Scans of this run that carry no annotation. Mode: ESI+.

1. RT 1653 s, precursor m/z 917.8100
309.1307:15 348.3723:18 560.6298:20 569.4650:21 575.7310:14 601.6161:20 613.5507:100 633.5034:32 635.6417:63 637.8472:19 647.6129:51 650.6457:19 832.1193:31 899.8372:59

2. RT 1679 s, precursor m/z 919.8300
525.8175:21 587.6782:34 589.5822:30 603.5082:21 613.6125:28 619.6306:17 623.5979:51 637.7357:39 649.5424:24 662.6017:16 663.6302:47 861.1390:29 901.7348:100 902.8751:37

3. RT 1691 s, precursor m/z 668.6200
369.3411:38 370.3620:100 371.3667:76 651.5983:12

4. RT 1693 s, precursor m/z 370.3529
147.1343:30 161.1585:36 204.2167:33 215.1785:31 216.2007:49 230.2390:39 234.2559:31 243.2404:47 244.2518:100 258.2552:62 259.2726:35 260.2649:68 274.2924:53 288.2897:57

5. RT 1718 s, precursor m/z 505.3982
487.5345:4 488.3601:11 497.0509:100

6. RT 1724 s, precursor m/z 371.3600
147.1197:31 161.1091:32 204.1474:32 215.1442:31 216.1415:46 230.1647:34 234.1843:32 243.1644:48 244.1934:100 258.1990:58 259.2045:36 260.2025:75 274.2350:53 288.2439:54

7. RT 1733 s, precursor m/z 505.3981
445.3815:5 463.0771:5 487.3867:13 496.7731:100 497.4501:24

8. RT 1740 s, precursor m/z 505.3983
447.1835:12 487.4986:10 496.9796:100

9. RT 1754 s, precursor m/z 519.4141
280.3174:11 401.2269:13 403.1874:23 434.2823:16 437.0819:25 451.1730:42 460.4408:13 461.2177:61 462.2441:28 463.3836:11 477.1657:78 501.5884:100 502.5079:23 506.4279:14

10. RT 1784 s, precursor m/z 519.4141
269.1307:20 357.3281:17 393.2491:29 401.2068:16 434.0948:42 435.0988:43 437.1658:58 451.1002:53 459.0811:36 460.1969:15 461.2285:87 477.1524:71 501.4668:100 502.3401:24

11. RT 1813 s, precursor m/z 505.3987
423.1867:5 445.9116:4 447.2658:10 463.1282:5 487.2748:11 496.9732:100

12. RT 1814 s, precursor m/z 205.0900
101.0220:16 145.9825:26 159.9982:100 162.1284:33 187.0109:43

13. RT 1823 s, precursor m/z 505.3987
436.9684:4 447.0798:11 463.2651:8 497.0921:100

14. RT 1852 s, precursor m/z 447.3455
85.1150:40 86.0974:11 99.0965:30 100.0921:11 141.0942:99 142.0969:55 149.0237:11 149.9798:6 288.2895:10 289.1989:68 290.1989:100 307.1288:24 308.1566:41

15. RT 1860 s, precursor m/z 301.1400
171.1313:8 189.1761:8 216.0204:2 219.1145:15 227.1361:4 233.1897:2 240.1298:16 241.1217:5 245.0799:33 265.2512:3 274.3298:4 283.2467:9 284.3039:5 301.1370:100

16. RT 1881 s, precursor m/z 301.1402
168.1972:8 171.0459:17 175.2271:17 189.1620:13 195.1006:13 197.2526:8 219.0503:35 233.2344:17 240.2632:49 241.0491:35 242.9144:15 245.1131:100 283.1975:35 284.1972:32

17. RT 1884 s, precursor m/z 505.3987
422.9171:5 437.0248:4 445.4137:5 447.2075:8 463.2233:9 487.6706:9 496.8670:100 497.5002:27

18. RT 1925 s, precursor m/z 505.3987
341.0168:5 371.1208:6 437.2016:5 447.3495:6 463.1786:5 487.4218:11 488.3623:10 496.8391:100 497.4664:34

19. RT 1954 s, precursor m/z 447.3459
85.1092:39 86.0963:13 99.1116:32 100.1097:11 141.0950:100 142.1307:53 148.9780:10 150.0132:4 289.1082:74 290.1433:94 307.1565:25 308.1923:36

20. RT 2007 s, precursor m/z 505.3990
347.3712:6 420.0247:4 423.1340:5 437.0410:6 445.3201:5 447.1807:12 487.4240:10 496.8184:100 497.4342:33

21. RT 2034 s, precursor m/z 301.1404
147.0168:5 171.0545:6 195.1140:5 216.1689:6 219.0426:18 240.2962:18 241.1165:6 243.1037:9 245.1622:68 255.2850:12 259.1406:9 283.0247:12 284.2055:5 301.1439:100

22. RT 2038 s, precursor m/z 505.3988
371.1279:5 423.1216:8 437.1158:7 445.0695:8 447.1014:10 463.1224:5 487.5881:9 496.8333:100 497.4842:19

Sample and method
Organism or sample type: Homo sapiens
Instrument: LTQ Velos ETD
Method: LC-MS/MS lipidomics positive mode
Material: blood plasma
Clinical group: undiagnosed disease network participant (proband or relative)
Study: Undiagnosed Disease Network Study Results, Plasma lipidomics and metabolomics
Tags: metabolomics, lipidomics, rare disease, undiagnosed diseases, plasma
